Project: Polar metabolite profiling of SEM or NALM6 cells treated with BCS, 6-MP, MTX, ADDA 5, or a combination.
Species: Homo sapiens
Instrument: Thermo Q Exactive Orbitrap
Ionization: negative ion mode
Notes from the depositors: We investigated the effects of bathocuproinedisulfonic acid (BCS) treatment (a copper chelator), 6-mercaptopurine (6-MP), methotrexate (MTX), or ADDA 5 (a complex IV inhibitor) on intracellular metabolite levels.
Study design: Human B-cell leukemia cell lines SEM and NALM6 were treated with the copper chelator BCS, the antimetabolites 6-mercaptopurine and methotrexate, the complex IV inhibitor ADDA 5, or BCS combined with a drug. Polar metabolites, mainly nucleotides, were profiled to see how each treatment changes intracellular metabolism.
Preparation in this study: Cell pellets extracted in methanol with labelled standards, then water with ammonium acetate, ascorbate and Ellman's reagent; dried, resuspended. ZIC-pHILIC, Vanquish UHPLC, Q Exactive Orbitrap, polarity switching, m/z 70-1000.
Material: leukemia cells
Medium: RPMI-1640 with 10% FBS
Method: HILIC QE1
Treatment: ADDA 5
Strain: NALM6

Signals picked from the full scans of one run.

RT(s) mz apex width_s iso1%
244 307.010 2.4e6 5 -
244 154.994 2.2e6 13 -
244 262.978 8.9e5 6 -
244 586.993 8.0e5 5 -
246 78.906 4.6e6 10 -
246 138.992 4.2e6 10 -
246 123.994 3.5e6 24 -
246 197.977 3.3e6 11 -
246 394.923 3.2e6 6 -
246 129.019 2.6e6 10 -
246 174.015 1.5e6 6 -
246 147.015 1.2e6 6 -
246 76.748 1.2e6 8 -
246 366.971 5.7e5 7 -
247 626.953 3.7e6 6 -
247 307.000 3.7e6 8 -
247 399.961 1.1e6 10 -
248 164.989 4.9e6 22 -
248 139.985 4.1e6 24 -
248 123.986 3.3e6 22 -
249 492.933 1.5e6 12 -
249 396.934 1.1e6 5 -
249 98.743 5.5e6 6 -
249 182.010 4.8e6 11 -
249 321.985 4.5e6 5 -
249 258.095 4.1e6 24 -
249 225.997 4.1e6 16 -
249 395.995 3.6e6 4 -
249 184.023 3.1e6 8 -
249 394.758 3.0e6 18 -
249 426.955 2.7e6 5 -
249 192.979 2.6e6 18 -
249 261.990 2.1e6 11 -
249 140.990 2.1e6 8 -
249 109.983 1.7e6 16 -
249 244.008 1.3e6 6 -
250 398.957 5.5e6 6 -
250 243.991 1.6e6 11 -
251 154.997 4.4e6 18 -
251 395.177 2.8e6 6 -
251 237.977 1.5e6 14 -
251 416.947 1.2e6 6 -
254 261.670 2.4e6 45 -
254 261.662 2.0e6 45 -
256 257.960 4.8e6 6 -
256 258.008 4.2e6 5 -
256 382.965 3.7e6 9 -
256 129.020 3.4e6 6 -
257 394.756 1.3e6 8 -
258 395.179 9.1e5 6 -
259 309.993 1.0e6 6 -
262 410.960 4.1e6 6 -
262 229.977 1.9e6 11 -
264 257.960 5.0e6 8 -
264 153.992 4.8e6 8 -
264 352.981 2.6e6 8 -
265 262.989 4.0e6 5 -
265 234.970 6.2e6 6 -
265 177.979 6.1e6 6 -
265 258.004 5.9e6 2 -
265 185.969 5.4e6 25 -
265 134.007 4.9e6 24 -
265 232.993 4.8e6 6 -
265 82.996 4.8e6 24 -
265 208.974 4.6e6 6 -
265 246.985 4.0e6 5 -
265 202.987 3.6e6 6 -
265 235.978 3.5e6 6 -
265 247.978 3.5e6 5 -
265 233.977 3.4e6 6 -
265 220.974 3.2e6 4 -
265 120.999 3.1e6 30 -
265 257.939 2.2e6 11 -
265 310.978 2.0e6 10 -
265 261.990 1.7e6 8 -
265 138.969 1.5e6 6 -
265 305.979 1.3e6 10 -
267 98.743 6.1e6 16 -
267 258.093 4.0e6 6 -
267 88.105 3.7e6 5 -
267 395.175 3.3e6 14 -
267 126.986 3.2e6 14 -
267 229.016 2.8e6 5 -
267 353.975 2.4e6 8 -
267 230.995 2.1e6 7 -
267 394.762 2.1e6 8 -
267 230.976 9.3e5 10 -
268 257.869 2.2e6 16 -
268 625.950 6.4e6 6 -
268 245.972 5.2e6 4 -
268 197.977 4.6e6 14 -
268 154.996 4.1e6 11 -
268 641.944 4.0e6 8 -
268 243.991 2.4e6 7 -
268 263.972 1.9e6 8 -
268 277.944 1.6e6 8 -
270 278.999 1.0e6 5 -
271 626.953 1.7e6 8 -
272 260.969 6.6e6 6 -
272 228.997 6.5e6 15 -
272 306.967 5.5e6 6 -
272 225.997 4.5e6 15 -
272 197.481 4.1e6 6 -
272 306.971 3.7e6 5 -
272 168.046 3.4e6 6 -
272 395.941 2.4e6 3 -
272 259.964 2.1e6 3 -
272 307.010 1.6e6 5 -
272 262.978 1.4e6 3 -
272 364.992 1.4e6 5 -
272 286.972 1.3e6 16 -
272 366.971 8.4e5 5 -
272 230.003 8.0e5 5 -
273 394.755 2.3e6 19 -
273 396.934 1.2e6 3 -
273 138.002 6.0e6 6 -
273 214.987 5.0e6 18 -
273 208.974 5.0e6 13 -
273 174.002 3.9e6 24 -
273 212.018 3.2e6 18 -
273 123.986 3.0e6 16 -
273 164.018 2.8e6 25 -
273 176.984 2.6e6 13 -
273 307.014 7.3e5 5 -
274 641.945 4.6e6 4 -
274 306.962 1.7e6 5 -
274 395.934 8.9e5 6 -
275 277.990 5.3e6 15 -
275 207.983 4.5e6 25 -
275 258.028 2.5e6 8 -
275 237.977 2.1e6 14 -
275 395.054 1.2e6 5 -
276 198.002 5.4e6 14 -
276 258.091 3.0e6 11 -
276 170.992 2.5e6 11 -
276 91.727 2.2e6 11 -
276 156.996 2.1e6 16 -
276 244.008 1.6e6 14 -
276 394.909 1.5e6 8 -
278 410.960 3.4e6 12 -
280 275.973 6.4e6 15 -
280 228.979 6.1e6 8 -
280 257.873 4.5e6 6 -
280 234.985 4.4e6 8 -
280 258.012 2.5e6 6 -
280 241.974 2.3e6 5 -
280 257.950 2.0e6 16 -
280 229.999 1.7e6 6 -
280 263.972 1.7e6 5 -
280 394.916 1.5e6 11 -
281 436.046 3.2e6 4 -
281 333.043 2.3e6 8 -
281 258.016 1.3e6 5 -
281 245.972 6.4e6 5 -
281 641.945 6.0e6 4 -
281 154.985 5.9e6 24 -
281 87.997 5.0e6 5 -
281 155.976 4.9e6 24 -
281 398.968 4.8e6 13 -
281 139.986 4.6e6 18 -
281 87.995 4.4e6 5 -
281 188.984 4.3e6 22 -
281 202.987 3.8e6 5 -
281 394.924 3.7e6 4 -
281 233.977 3.3e6 6 -
281 258.008 3.1e6 13 -
281 395.995 3.1e6 8 -
281 154.963 3.0e6 16 -
281 154.003 2.7e6 6 -
281 395.015 2.4e6 13 -
281 353.975 2.2e6 7 -
281 394.750 1.9e6 7 -
281 257.867 1.9e6 6 -
281 88.105 1.9e6 6 -
281 176.018 1.8e6 6 -
281 84.975 1.8e6 6 -
281 413.084 1.8e6 6 -
281 283.987 1.7e6 5 -
281 257.932 1.3e6 6 -
281 138.969 1.2e6 6 -
282 309.994 6.7e5 5 -
282 364.062 6.1e5 8 -
283 164.989 4.7e6 13 -
283 307.000 3.2e6 10 -
283 218.990 2.3e6 6 -
283 201.997 1.9e6 6 -
283 306.971 1.8e6 8 -
283 183.995 1.7e6 13 -
283 141.985 1.4e6 8 -
283 259.964 1.2e6 5 -
283 151.994 1.2e6 8 -
283 230.995 8.4e5 8 -
284 277.944 5.3e6 4 -
284 382.966 4.2e6 10 -
284 492.933 3.6e6 5 -
284 290.991 2.9e6 11 -
284 154.981 1.9e6 16 -
284 643.942 1.6e6 3 -
284 192.979 1.6e6 5 -
284 426.956 1.6e6 13 -
